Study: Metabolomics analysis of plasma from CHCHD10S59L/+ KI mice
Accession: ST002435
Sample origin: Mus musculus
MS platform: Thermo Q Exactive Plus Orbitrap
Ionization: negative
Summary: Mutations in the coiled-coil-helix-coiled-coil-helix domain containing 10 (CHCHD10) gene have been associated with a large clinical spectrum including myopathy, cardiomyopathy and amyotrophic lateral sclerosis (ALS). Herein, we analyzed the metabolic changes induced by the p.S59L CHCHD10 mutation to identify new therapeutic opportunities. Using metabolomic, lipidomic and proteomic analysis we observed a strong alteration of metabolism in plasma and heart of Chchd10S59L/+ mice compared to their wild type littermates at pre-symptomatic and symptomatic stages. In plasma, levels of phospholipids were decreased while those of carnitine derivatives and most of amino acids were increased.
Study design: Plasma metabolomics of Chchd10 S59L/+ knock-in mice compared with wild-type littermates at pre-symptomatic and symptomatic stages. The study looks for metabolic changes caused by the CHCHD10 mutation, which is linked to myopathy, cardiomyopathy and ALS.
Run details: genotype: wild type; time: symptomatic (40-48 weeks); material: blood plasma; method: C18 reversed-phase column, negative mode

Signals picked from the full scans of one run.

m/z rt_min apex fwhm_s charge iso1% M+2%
375.177 12.40 3.1e5 3 1 21 -
146.960 12.41 5.8e5 2 - - -
118.926 12.41 3.1e5 10 - - -
310.239 12.41 2.1e5 3 - - -
439.133 12.44 1.6e5 14 - - -
555.216 12.44 3.2e5 3 1 43 -
385.200 12.45 4.1e5 3 1 28 -
291.161 12.45 5.0e5 5 1 21 -
132.922 12.45 8.8e5 11 - - -
328.904 12.45 4.0e5 94 - - -
114.989 12.45 1.9e5 7 - - -
146.997 12.45 1.6e5 51 - - -
445.150 12.46 4.1e5 27 - - -
405.229 12.46 2.5e5 3 1 23 -
323.223 12.47 5.6e5 3 1 23 -
267.197 12.47 3.3e5 5 - - -
378.166 12.47 2.5e5 25 1 14 -
513.137 12.48 2.5e5 25 - - -
483.306 12.48 2.2e5 4 1 24 -
339.216 12.48 9.4e5 4 - - -
117.918 12.48 9.3e5 2 - - -
309.102 12.49 2.3e5 10 - - -
407.203 12.49 3.6e5 5 1 28 -
312.255 12.49 2.2e5 3 - - -
340.219 12.49 2.1e5 3 - - -
369.228 12.49 1.8e5 4 - - -
393.227 12.50 7.1e5 3 1 24 -
461.214 12.50 2.7e5 3 1 36 -
260.917 12.52 2.5e5 112 - - -
241.145 12.52 1.6e5 3 - - -
712.231 12.53 1.9e5 6 - - -
650.260 12.53 1.1e6 8 1 31 9
516.280 12.53 5.2e5 7 - - -
243.160 12.54 2.1e5 3 - - -
100.932 12.54 1.8e5 35 - - -
644.243 12.55 2.5e5 7 - - -
517.283 12.55 2.5e5 7 - - -
255.197 12.55 2.1e5 4 - - -
718.248 12.55 4.9e5 7 1 32 -
192.928 12.55 4.8e5 139 - - -
281.213 12.55 2.3e5 3 1 18 -
786.235 12.55 1.9e5 7 - - -
117.918 12.56 9.3e5 2 - - -
119.034 12.56 2.1e5 60 - - -
499.191 12.57 2.3e5 4 - - -
431.203 12.57 7.1e5 4 1 24 -
425.187 12.57 1.7e5 4 - - -
297.207 12.57 3.6e5 2 1 17 -
267.197 12.57 2.5e5 3 1 26 -
443.302 12.57 1.8e5 9 - - -
323.223 12.58 5.4e5 3 1 22 -
385.260 12.59 8.6e5 3 1 20 -
407.242 12.59 2.3e5 3 1 22 -
582.342 12.59 1.9e5 7 1 36 -
373.224 12.61 1.7e5 3 1 18 -
114.989 12.61 1.7e5 6 - - -
330.900 12.62 1.6e5 83 - - -
429.188 12.63 3.4e5 6 - - -
361.200 12.63 7.0e5 9 1 23 -
104.953 12.63 2.8e5 173 - - -
355.250 12.63 2.4e5 5 - - -
117.918 12.64 1.0e6 2 - - -
304.084 12.64 3.1e5 10 - - -
335.060 12.64 2.8e5 10 1 21 -
279.128 12.64 2.7e5 18 - - -
580.257 12.65 4.3e5 9 - - -
619.290 12.65 3.9e5 33 - - -
648.245 12.65 1.9e5 6 - - -
317.213 12.67 4.8e5 3 1 18 -
315.197 12.67 2.1e5 3 1 30 -
545.276 12.67 1.9e5 5 - - -
117.918 12.67 9.9e5 2 - - -
114.933 12.67 6.0e5 30 - - -
498.290 12.67 4.8e5 6 1 29 -
311.185 12.68 2.8e5 3 - - -
311.223 12.69 7.4e5 5 - - -
333.205 12.69 1.8e5 3 1 21 -
341.213 12.69 4.2e5 3 1 25 -
118.926 12.69 3.7e5 24 - - -
508.877 12.69 2.7e5 83 - - -
339.216 12.69 2.4e5 3 1 21 -
315.254 12.69 3.2e5 4 1 22 -
305.189 12.70 2.8e5 3 1 17 -
114.989 12.70 1.8e5 9 - - -
469.365 12.70 1.7e5 3 1 28 -
117.918 12.71 9.6e5 2 - - -
304.914 12.71 5.1e5 93 1 9 -
464.879 12.72 1.6e5 7 - - -
312.227 12.72 1.6e5 5 - - -
117.918 12.73 1.0e6 1 - - -
389.193 12.74 1.7e5 2 1 27 -
455.317 12.74 1.7e5 3 1 37 -
321.205 12.75 3.6e5 3 1 21 -
269.213 12.75 9.9e5 3 1 19 -
315.057 12.76 5.9e5 3 - - -
238.932 12.76 2.7e5 103 - - -
337.200 12.76 1.8e5 2 - - -
547.191 12.76 1.6e5 3 - - -
411.216 12.77 7.8e5 3 1 26 -
479.203 12.77 3.0e5 3 1 32 -
517.174 12.77 2.8e5 2 1 25 -
585.162 12.77 1.7e5 2 - - -
523.191 12.77 6.1e5 2 1 26 -
317.053 12.77 4.3e5 3 1 17 -
449.187 12.77 3.0e5 2 1 28 -
591.179 12.77 2.8e5 3 1 29 -
586.316 12.77 1.8e5 6 - - -
229.181 12.78 2.1e5 11 - - -
255.197 12.78 4.5e5 3 1 17 -
372.902 12.78 3.1e5 91 - - -
339.216 12.79 2.0e5 3 1 22 -
271.228 12.79 1.1e6 3 1 19 -
305.189 12.80 3.8e5 3 1 18 40
373.177 12.80 2.6e5 4 - - -
437.291 12.81 3.8e5 3 1 35 -
281.143 12.81 3.8e5 13 - - -
459.274 12.81 3.5e5 3 1 32 -
311.202 12.81 1.7e5 3 - - -
512.300 12.82 1.1e6 6 1 30 -
117.918 12.82 1.0e6 6 - - -
580.288 12.82 2.1e5 6 1 33 -
385.260 12.83 6.2e5 3 1 21 -
407.242 12.83 1.8e5 3 - - -
455.318 12.85 7.5e5 5 - - -
523.305 12.85 2.0e5 5 - - -
117.918 12.86 1.1e6 3 - - -
440.890 12.86 3.2e5 91 - - -
456.321 12.86 2.5e5 5 - - -
431.203 12.86 2.5e5 5 - - -
718.857 12.86 2.0e5 20 - - -
342.873 12.86 1.8e5 26 - - -
296.232 12.87 7.2e5 8 - - -
146.960 12.87 6.0e5 28 - - -
397.113 12.87 2.0e5 3 1 33 -
365.231 12.87 5.4e5 6 1 26 -
380.109 12.87 2.9e5 3 1 35 -
606.304 12.87 2.1e5 5 1 30 -
561.271 12.88 3.0e5 3 1 31 -
433.219 12.88 2.2e5 4 1 23 -
501.323 12.88 1.7e5 5 - - -
314.234 12.89 2.2e5 3 1 21 -
117.918 12.90 1.1e6 2 - - -
118.926 12.90 3.5e5 3 - - -
363.216 12.90 5.1e5 8 - - -
299.096 12.90 4.6e5 3 - - -
249.964 12.90 2.2e5 76 - - -
285.244 12.90 5.5e5 5 1 21 -
283.228 12.91 3.5e5 7 1 26 -
185.118 12.91 3.2e5 16 - - -
387.216 12.91 4.9e5 3 1 21 -
115.907 12.92 2.3e5 2 - - -
455.204 12.92 1.7e5 3 1 46 -
332.116 12.92 2.1e5 6 - - -
271.228 12.93 9.1e5 3 1 20 -
339.216 12.93 1.8e5 3 - - -
269.213 12.93 9.6e5 3 1 26 -
345.244 12.93 3.9e5 4 1 27 -
243.947 12.93 1.8e5 47 - - -
117.918 12.94 1.1e6 2 - - -
114.933 12.94 6.2e5 16 - - -
556.326 12.94 3.1e5 5 - - -
100.932 12.94 1.9e5 14 - - -
321.244 12.94 7.7e5 3 1 25 -
654.304 12.94 2.6e5 6 1 50 -
337.200 12.94 1.9e5 3 - - -
378.242 12.94 2.3e5 9 - - -
235.170 12.94 1.7e5 3 - - -
100.925 12.95 3.6e5 16 - - -
446.907 12.95 1.0e6 91 - - -
587.319 12.95 4.8e5 6 - - -
530.280 12.96 4.9e5 6 1 35 -
399.276 12.96 4.5e5 3 1 26 -
452.924 12.97 9.3e5 92 - - -
514.894 12.97 7.4e5 81 - - -
396.891 12.97 3.7e5 92 - - -
279.164 12.97 2.5e5 25 - - -
520.911 12.97 5.9e5 76 - - -
545.276 12.97 5.0e5 5 1 34 -
500.269 12.97 2.8e5 6 1 26 -
306.920 12.97 2.6e5 82 - - -
562.316 12.98 1.1e6 7 1 34 7
588.899 12.98 4.2e5 66 - - -
630.304 12.98 2.5e5 6 - - -
582.882 12.98 5.0e5 76 1 15 -
385.260 12.99 3.1e5 3 1 22 -
114.989 12.99 2.0e5 15 - - -
146.997 12.99 2.1e5 34 - - -
321.148 13.00 6.0e5 11 - - -
114.933 13.01 7.3e5 4 - - -
293.213 13.01 3.9e5 3 1 20 -
422.192 13.02 1.9e5 17 - - -
355.197 13.02 2.9e5 20 - - -
317.952 13.03 2.0e5 84 - - -
317.213 13.05 4.9e5 3 1 25 -
226.966 13.05 4.2e5 129 - - -
489.176 13.05 3.1e5 16 - - -
343.228 13.05 4.1e5 3 1 31 -
198.931 13.05 3.8e5 47 - - -
421.189 13.06 7.6e5 28 - - -
284.224 13.06 3.5e5 4 - - -
